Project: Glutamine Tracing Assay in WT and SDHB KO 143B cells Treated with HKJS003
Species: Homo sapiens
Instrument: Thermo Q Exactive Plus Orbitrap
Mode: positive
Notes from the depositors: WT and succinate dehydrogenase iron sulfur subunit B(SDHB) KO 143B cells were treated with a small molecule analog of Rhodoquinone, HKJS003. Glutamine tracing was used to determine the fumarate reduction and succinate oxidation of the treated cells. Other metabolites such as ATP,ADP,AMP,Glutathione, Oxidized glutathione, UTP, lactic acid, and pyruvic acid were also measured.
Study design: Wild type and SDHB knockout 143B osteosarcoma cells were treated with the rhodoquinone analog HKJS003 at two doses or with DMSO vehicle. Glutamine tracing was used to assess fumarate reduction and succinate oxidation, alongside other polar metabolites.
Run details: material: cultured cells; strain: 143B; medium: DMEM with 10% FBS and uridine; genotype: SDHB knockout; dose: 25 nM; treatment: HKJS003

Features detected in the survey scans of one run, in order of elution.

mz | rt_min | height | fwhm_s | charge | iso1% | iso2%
192.024 | 6.00 | 4.3e5 | 16 | - | - | -
227.064 | 6.00 | 1.9e5 | 16 | - | - | -
121.040 | 6.00 | 1.6e5 | 16 | - | - | -
253.119 | 6.00 | 1.6e5 | 17 | - | - | -
286.661 | 6.00 | 9.3e4 | 17 | - | - | -
176.038 | 6.00 | 8.7e4 | 20 | - | - | -
614.484 | 6.00 | 5.9e4 | 55 | - | - | -
100.051 | 6.00 | 5.7e4 | 22 | - | - | -
207.998 | 6.00 | 5.4e4 | 15 | - | - | -
208.133 | 6.00 | 5.0e4 | 36 | - | - | -
169.097 | 6.00 | 4.0e4 | 28 | - | - | -
289.054 | 6.00 | 3.3e4 | 12 | - | - | -
277.002 | 6.00 | 2.7e4 | 10 | - | - | -
160.108 | 6.03 | 8.1e4 | 12 | - | - | -
302.121 | 6.03 | 5.2e4 | 19 | - | - | -
194.031 | 6.03 | 4.6e4 | 14 | - | - | -
97.992 | 6.03 | 3.7e4 | 23 | - | - | -
154.098 | 6.03 | 3.1e4 | 26 | - | - | -
167.107 | 6.03 | 3.1e4 | 23 | - | - | -
83.061 | 6.05 | 4.9e5 | 72 | - | - | -
93.045 | 6.05 | 6.1e4 | 10 | - | - | -
403.112 | 6.05 | 4.8e4 | 12 | - | - | -
383.218 | 6.05 | 4.6e4 | 33 | - | - | -
215.158 | 6.05 | 3.8e4 | 16 | - | - | -
385.178 | 6.05 | 3.4e4 | 28 | - | - | -
259.191 | 6.05 | 2.9e4 | 12 | - | - | -
138.055 | 6.08 | 3.6e5 | 15 | - | - | -
271.133 | 6.08 | 1.1e5 | 17 | - | - | -
119.016 | 6.08 | 6.6e4 | 15 | - | - | -
205.082 | 6.08 | 5.7e4 | 14 | - | - | -
130.164 | 6.08 | 5.5e4 | 32 | - | - | -
324.217 | 6.08 | 3.0e4 | 22 | - | - | -
214.006 | 6.08 | 2.8e4 | 7 | - | - | -
277.200 | 6.10 | 5.7e4 | 52 | - | - | -
137.071 | 6.10 | 3.9e4 | 36 | - | - | -
186.004 | 6.10 | 3.1e4 | 19 | - | - | -
293.115 | 6.10 | 3.1e4 | 16 | - | - | -
168.123 | 6.10 | 3.0e4 | 26 | - | - | -
264.125 | 6.10 | 3.0e4 | 9 | - | - | -
137.082 | 6.10 | 2.5e4 | 19 | - | - | -
113.048 | 6.13 | 2.5e5 | 9 | - | - | -
178.087 | 6.13 | 2.2e5 | 17 | - | - | -
228.098 | 6.13 | 1.2e5 | 17 | - | - | -
237.087 | 6.13 | 8.0e4 | 15 | - | - | -
477.163 | 6.13 | 3.1e4 | 6 | - | - | -
746.605 | 6.13 | 3.0e4 | 7 | - | - | -
157.989 | 6.15 | 1.7e5 | 48 | - | - | -
282.049 | 6.15 | 1.5e5 | 16 | - | - | -
267.072 | 6.15 | 1.4e5 | 15 | - | - | -
245.090 | 6.15 | 1.2e5 | 15 | - | - | -
184.072 | 6.15 | 5.4e4 | 23 | - | - | -
288.057 | 6.15 | 3.9e4 | 10 | - | - | -
215.139 | 6.15 | 3.9e4 | 29 | - | - | -
283.046 | 6.15 | 3.2e4 | 13 | - | - | -
200.165 | 6.15 | 3.2e4 | 28 | - | - | -
139.058 | 6.15 | 2.3e4 | 9 | - | - | -
157.061 | 6.17 | 1.3e5 | 16 | - | - | -
487.179 | 6.17 | 8.0e4 | 10 | 1 | 49 | -
186.113 | 6.17 | 6.1e4 | 49 | - | - | -
198.017 | 6.17 | 4.3e4 | 38 | - | - | -
140.959 | 6.17 | 4.3e4 | 12 | - | - | -
168.066 | 6.17 | 3.9e4 | 30 | - | - | -
365.207 | 6.17 | 3.5e4 | 22 | - | - | -
305.112 | 6.17 | 3.5e4 | 16 | - | - | -
228.196 | 6.17 | 3.3e4 | 19 | - | - | -
322.187 | 6.20 | 9.6e4 | 22 | - | - | -
74.095 | 6.20 | 8.7e4 | 7 | - | - | -
150.078 | 6.20 | 8.6e4 | 16 | - | - | -
205.119 | 6.20 | 6.4e4 | 15 | - | - | -
212.033 | 6.22 | 6.2e4 | 19 | - | - | -
168.077 | 6.22 | 5.5e4 | 36 | - | - | -
234.918 | 6.22 | 5.4e4 | 10 | - | - | -
166.975 | 6.22 | 4.3e4 | 19 | - | - | -
130.155 | 6.22 | 4.0e4 | 15 | - | - | -
120.973 | 6.22 | 3.4e4 | 12 | - | - | -
680.482 | 6.22 | 2.3e4 | 10 | - | - | -
144.928 | 6.25 | 2.5e5 | 22 | - | - | -
170.118 | 6.25 | 2.2e5 | 17 | 1 | 13 | -
283.130 | 6.25 | 5.3e4 | 16 | - | - | -
294.181 | 6.25 | 3.9e4 | 16 | - | - | -
186.944 | 6.25 | 3.8e4 | 16 | - | - | -
201.160 | 6.25 | 2.9e4 | 9 | - | - | -
301.143 | 6.27 | 6.1e4 | 17 | - | - | -
226.012 | 6.27 | 5.0e4 | 16 | - | - | -
168.946 | 6.27 | 4.8e4 | 20 | - | - | -
367.144 | 6.27 | 4.2e4 | 13 | - | - | -
759.222 | 6.27 | 3.7e4 | 29 | - | - | -
122.007 | 6.27 | 3.5e4 | 17 | - | - | -
141.051 | 6.27 | 3.5e4 | 39 | - | - | -
106.087 | 6.27 | 3.3e4 | 20 | - | - | -
314.269 | 6.27 | 3.0e4 | 17 | - | - | -
175.090 | 6.27 | 2.8e4 | 10 | - | - | -
133.080 | 6.27 | 2.6e4 | 19 | - | - | -
191.130 | 6.27 | 2.6e4 | 9 | - | - | -
204.123 | 6.29 | 4.1e5 | 6 | - | - | -
187.108 | 6.29 | 4.1e5 | 23 | - | - | -
154.990 | 6.29 | 1.9e5 | 9 | - | - | -
151.035 | 6.29 | 3.3e4 | 41 | - | - | -
165.068 | 6.29 | 3.1e4 | 25 | - | - | -
126.078 | 6.29 | 2.9e4 | 7 | - | - | -
137.108 | 6.29 | 2.8e4 | 22 | - | - | -
296.052 | 6.29 | 2.8e4 | 17 | - | - | -
634.452 | 6.29 | 2.6e4 | 13 | - | - | -
204.135 | 6.32 | 4.0e5 | 15 | 1 | 11 | -
182.048 | 6.32 | 2.2e5 | 16 | - | - | -
238.012 | 6.32 | 7.9e4 | 23 | - | - | -
78.956 | 6.32 | 5.8e4 | 26 | - | - | -
150.092 | 6.32 | 4.2e4 | 17 | - | - | -
308.092 | 6.32 | 3.3e4 | 15 | - | - | -
89.073 | 6.32 | 3.3e4 | 19 | - | - | -
206.191 | 6.32 | 2.4e4 | 7 | - | - | -
188.105 | 6.34 | 1.1e5 | 22 | - | - | -
105.045 | 6.34 | 9.1e4 | 25 | - | - | -
146.027 | 6.34 | 6.4e4 | 26 | - | - | -
194.067 | 6.34 | 4.6e4 | 13 | - | - | -
236.149 | 6.34 | 4.3e4 | 13 | - | - | -
160.097 | 6.34 | 3.3e4 | 23 | - | - | -
84.064 | 6.34 | 3.2e4 | 19 | - | - | -
237.196 | 6.34 | 2.6e4 | 7 | - | - | -
152.057 | 6.37 | 1.9e5 | 13 | - | - | -
288.228 | 6.37 | 1.4e5 | 16 | - | - | -
193.122 | 6.37 | 1.3e5 | 19 | - | - | -
192.125 | 6.37 | 1.1e5 | 22 | - | - | -
428.276 | 6.37 | 9.5e4 | 45 | - | - | -
216.049 | 6.37 | 6.8e4 | 13 | - | - | -
188.111 | 6.37 | 5.7e4 | 19 | - | - | -
139.988 | 6.37 | 4.7e4 | 45 | - | - | -
336.311 | 6.37 | 4.6e4 | 30 | - | - | -
166.065 | 6.37 | 4.2e4 | 49 | - | - | -
220.133 | 6.37 | 3.9e4 | 35 | - | - | -
152.107 | 6.37 | 3.3e4 | 29 | - | - | -
123.092 | 6.37 | 2.5e4 | 16 | - | - | -
194.048 | 6.39 | 3.4e5 | 25 | 1 | 8 | -
118.082 | 6.39 | 2.2e5 | 7 | - | - | -
174.039 | 6.39 | 1.4e5 | 13 | - | - | -
221.075 | 6.39 | 8.8e4 | 12 | - | - | -
74.024 | 6.39 | 7.1e4 | 14 | - | - | -
162.113 | 6.39 | 5.3e4 | 22 | - | - | -
267.059 | 6.39 | 4.3e4 | 12 | - | - | -
148.097 | 6.42 | 5.5e5 | 16 | 1 | 8 | -
202.043 | 6.42 | 1.6e5 | 20 | - | - | -
267.159 | 6.42 | 8.6e4 | 26 | - | - | -
260.053 | 6.42 | 8.3e4 | 22 | - | - | -
341.182 | 6.42 | 6.9e4 | 19 | - | - | -
178.024 | 6.42 | 5.6e4 | 19 | - | - | -
217.068 | 6.42 | 4.2e4 | 10 | - | - | -
190.013 | 6.42 | 3.9e4 | 7 | - | - | -
120.066 | 6.42 | 3.8e4 | 33 | - | - | -
198.124 | 6.44 | 9.3e4 | 16 | - | - | -
145.134 | 6.44 | 7.2e4 | 148 | - | - | -
560.471 | 6.44 | 6.3e4 | 48 | - | - | -
175.023 | 6.44 | 4.9e4 | 9 | - | - | -
250.180 | 6.44 | 4.3e4 | 12 | - | - | -
468.390 | 6.44 | 4.1e4 | 30 | - | - | -
143.118 | 6.44 | 4.1e4 | 13 | - | - | -
192.138 | 6.44 | 3.8e4 | 30 | - | - | -
273.048 | 6.44 | 3.8e4 | 12 | - | - | -
118.083 | 6.46 | 5.2e5 | 13 | - | - | -
74.061 | 6.46 | 4.1e5 | 130 | - | - | -
258.072 | 6.46 | 2.4e5 | 13 | - | - | -
127.050 | 6.46 | 2.3e5 | 17 | - | - | -
194.085 | 6.46 | 1.7e5 | 40 | - | - | -
155.154 | 6.46 | 1.1e5 | 117 | - | - | -
257.074 | 6.46 | 1.1e5 | 14 | - | - | -
274.045 | 6.46 | 9.7e4 | 12 | - | - | -
223.132 | 6.46 | 4.6e4 | 19 | - | - | -
247.028 | 6.46 | 4.0e4 | 14 | - | - | -
292.082 | 6.46 | 3.8e4 | 10 | - | - | -
154.134 | 6.46 | 3.8e4 | 19 | - | - | -
91.095 | 6.46 | 3.6e4 | 20 | - | - | -
365.207 | 6.46 | 3.3e4 | 7 | - | - | -
190.032 | 6.46 | 2.6e4 | 22 | - | - | -
220.118 | 6.49 | 4.1e5 | 7 | - | - | -
89.108 | 6.49 | 1.8e5 | 59 | - | - | -
204.087 | 6.49 | 1.6e5 | 35 | - | - | -
222.117 | 6.49 | 1.2e5 | 20 | - | - | -
245.076 | 6.49 | 8.5e4 | 19 | - | - | -
186.076 | 6.49 | 7.3e4 | 22 | - | - | -
126.055 | 6.49 | 7.2e4 | 14 | - | - | -
373.138 | 6.49 | 7.1e4 | 17 | - | - | -
115.087 | 6.49 | 5.7e4 | 20 | - | - | -
212.085 | 6.49 | 5.6e4 | 13 | - | - | -
300.202 | 6.49 | 5.5e4 | 36 | - | - | -
286.238 | 6.49 | 5.5e4 | 39 | - | - | -
184.073 | 6.49 | 5.1e4 | 26 | - | - | -
313.176 | 6.49 | 4.9e4 | 46 | - | - | -
222.098 | 6.49 | 4.8e4 | 36 | - | - | -
160.133 | 6.49 | 4.7e4 | 19 | - | - | -
786.600 | 6.49 | 4.4e4 | 16 | - | - | -
314.064 | 6.49 | 4.4e4 | 10 | - | - | -
221.092 | 6.49 | 4.4e4 | 13 | - | - | -
238.075 | 6.49 | 3.6e4 | 12 | - | - | -
227.164 | 6.49 | 3.6e4 | 17 | - | - | -
308.044 | 6.49 | 3.3e4 | 14 | - | - | -
129.103 | 6.51 | 5.3e5 | 16 | 1 | 9 | -
84.081 | 6.51 | 3.4e5 | 19 | - | - | -
122.085 | 6.51 | 2.2e5 | 4 | - | - | -
291.085 | 6.51 | 1.6e5 | 10 | - | - | -
222.108 | 6.51 | 1.2e5 | 19 | - | - | -
313.067 | 6.51 | 8.9e4 | 13 | - | - | -
